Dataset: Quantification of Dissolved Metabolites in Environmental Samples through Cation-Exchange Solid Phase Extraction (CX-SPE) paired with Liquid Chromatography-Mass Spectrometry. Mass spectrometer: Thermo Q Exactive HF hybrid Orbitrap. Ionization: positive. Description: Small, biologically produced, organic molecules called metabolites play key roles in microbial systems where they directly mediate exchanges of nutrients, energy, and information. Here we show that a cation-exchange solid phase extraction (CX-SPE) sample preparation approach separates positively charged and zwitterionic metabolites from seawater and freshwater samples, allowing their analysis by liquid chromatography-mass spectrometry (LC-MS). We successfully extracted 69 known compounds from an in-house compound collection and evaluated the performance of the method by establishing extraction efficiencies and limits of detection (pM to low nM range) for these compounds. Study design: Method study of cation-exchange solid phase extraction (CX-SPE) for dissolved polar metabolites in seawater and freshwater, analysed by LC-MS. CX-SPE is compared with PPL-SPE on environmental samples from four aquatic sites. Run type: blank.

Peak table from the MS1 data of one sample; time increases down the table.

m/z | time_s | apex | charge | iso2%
88.022 | 593 | 1.6e4 | - | -
77.039 | 593 | 1.3e4 | - | -
369.599 | 594 | 2.4e4 | - | -
300.885 | 594 | 1.9e4 | - | -
506.040 | 594 | 1.7e4 | - | -
166.086 | 594 | 1.7e4 | - | -
215.088 | 594 | 1.5e4 | - | -
113.046 | 594 | 1.4e4 | - | -
216.096 | 595 | 2.7e4 | - | -
361.603 | 595 | 1.9e4 | - | -
140.107 | 595 | 1.8e4 | - | -
397.580 | 595 | 1.6e4 | - | -
61.042 | 596 | 1.6e4 | - | -
98.097 | 598 | 1.7e4 | - | -
148.097 | 599 | 4.0e4 | - | -
316.188 | 599 | 2.4e4 | - | -
226.108 | 599 | 2.2e4 | - | -
176.093 | 599 | 7.1e4 | - | -
189.114 | 599 | 6.8e4 | - | -
153.102 | 599 | 6.8e4 | - | -
96.056 | 599 | 6.6e4 | - | -
155.118 | 599 | 6.5e4 | - | -
191.093 | 599 | 6.4e4 | - | -
110.060 | 599 | 6.3e4 | - | -
141.066 | 599 | 6.3e4 | - | -
169.097 | 599 | 6.2e4 | - | -
187.098 | 599 | 5.8e4 | - | -
195.088 | 599 | 5.8e4 | - | -
134.071 | 599 | 5.6e4 | - | -
174.087 | 599 | 5.5e4 | - | -
168.077 | 599 | 5.0e4 | - | -
178.098 | 599 | 4.9e4 | - | -
233.114 | 599 | 4.8e4 | - | -
162.102 | 599 | 4.8e4 | - | -
155.082 | 599 | 4.8e4 | - | -
259.130 | 599 | 4.6e4 | - | -
123.055 | 599 | 4.6e4 | - | -
182.092 | 599 | 4.6e4 | - | -
107.061 | 599 | 4.5e4 | - | -
162.113 | 599 | 4.4e4 | - | -
127.061 | 599 | 4.4e4 | - | -
127.050 | 599 | 4.4e4 | - | -
100.040 | 599 | 4.3e4 | - | -
135.067 | 599 | 4.2e4 | - | -
191.129 | 599 | 4.1e4 | - | -
159.113 | 599 | 4.0e4 | - | -
245.114 | 599 | 3.9e4 | - | -
246.134 | 599 | 3.9e4 | - | -
180.109 | 599 | 3.9e4 | - | -
243.135 | 599 | 3.8e4 | - | -
146.118 | 599 | 3.8e4 | - | -
121.076 | 599 | 3.7e4 | - | -
120.056 | 599 | 3.3e4 | - | -
68.050 | 599 | 3.2e4 | - | -
244.118 | 599 | 2.9e4 | - | -
284.161 | 599 | 2.6e4 | - | -
135.055 | 599 | 2.4e4 | - | -
469.704 | 600 | 3.0e4 | - | -
210.112 | 600 | 1.5e4 | - | -
187.144 | 602 | 3.2e4 | - | -
131.126 | 602 | 2.4e4 | - | -
198.149 | 602 | 1.9e4 | - | -
170.117 | 602 | 1.8e4 | - | -
227.253 | 603 | 1.8e4 | - | -
126.086 | 603 | 1.8e4 | - | -
317.171 | 603 | 1.6e4 | - | -
399.347 | 604 | 1.9e4 | - | -
369.101 | 605 | 2.5e4 | - | -
348.134 | 605 | 2.0e4 | - | -
188.128 | 605 | 1.6e4 | - | -
120.056 | 605 | 1.6e4 | - | -
275.991 | 606 | 4.5e4 | - | -
108.081 | 606 | 1.8e4 | - | -
136.076 | 606 | 1.7e4 | - | -
252.137 | 606 | 1.7e4 | - | -
217.089 | 606 | 1.5e4 | - | -
380.173 | 606 | 1.3e4 | - | -
466.991 | 607 | 2.3e4 | - | -
180.044 | 607 | 1.6e4 | - | -
180.102 | 607 | 1.5e4 | - | -
107.049 | 608 | 4.0e4 | - | -
487.079 | 608 | 3.7e4 | - | -
212.900 | 608 | 2.7e4 | - | -
425.179 | 608 | 1.9e4 | - | -
448.692 | 608 | 1.7e4 | - | -
195.113 | 608 | 1.6e4 | - | -
84.081 | 608 | 1.6e4 | - | -
166.086 | 608 | 1.5e4 | - | -
474.646 | 608 | 1.5e4 | - | -
122.060 | 609 | 1.8e4 | - | -
126.078 | 610 | 2.9e4 | - | -
206.103 | 610 | 2.4e4 | - | -
102.075 | 610 | 2.4e4 | - | -
185.103 | 610 | 2.1e4 | - | -
158.129 | 610 | 2.0e4 | - | -
351.991 | 610 | 1.9e4 | - | -
127.062 | 610 | 1.5e4 | - | -
120.066 | 611 | 6.1e4 | - | -
211.294 | 611 | 2.6e4 | - | -
397.974 | 611 | 2.3e4 | - | -
